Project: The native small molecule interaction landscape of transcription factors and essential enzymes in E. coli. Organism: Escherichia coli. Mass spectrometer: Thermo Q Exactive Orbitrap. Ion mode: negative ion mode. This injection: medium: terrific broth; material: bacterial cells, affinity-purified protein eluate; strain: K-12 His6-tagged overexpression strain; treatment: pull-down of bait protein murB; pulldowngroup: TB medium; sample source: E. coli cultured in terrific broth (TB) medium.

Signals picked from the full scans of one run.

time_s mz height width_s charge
54 196.894 1.4e6 5 -
54 197.894 1.6e5 5 -
54 348.843 1.3e5 5 -
55 134.893 2.4e7 7 -
55 194.945 2.3e7 5 -
55 176.935 1.6e7 5 -
55 136.890 7.9e6 7 -
55 292.923 6.3e6 5 -
55 135.893 2.9e6 7 1
55 158.924 1.9e6 5 -
55 174.946 1.7e6 6 -
55 254.913 1.5e6 5 -
55 132.899 1.2e6 7 -
55 390.900 1.2e6 5 -
55 152.985 1.1e6 6 -
55 112.936 8.4e5 5 -
55 236.902 7.2e5 5 -
55 210.991 6.4e5 5 -
55 334.879 6.3e5 5 -
55 196.950 3.5e5 5 -
55 138.969 3.1e5 5 -
55 178.883 2.7e5 5 -
55 542.069 2.7e5 6 -
55 165.076 2.7e5 15 -
55 140.982 2.6e5 5 -
55 178.939 2.6e5 5 -
55 138.889 2.4e5 7 -
56 412.882 3.6e6 5 -
56 132.945 2.0e6 6 -
56 115.002 1.5e6 7 -
56 133.013 1.1e6 7 -
56 510.858 7.2e5 4 -
56 197.012 6.0e5 6 -
56 147.029 5.7e5 7 -
56 163.024 5.6e5 6 -
56 119.034 5.1e5 8 -
56 179.055 4.5e5 7 -
56 193.071 4.1e5 6 -
56 223.082 4.0e5 7 -
56 205.034 3.7e5 6 -
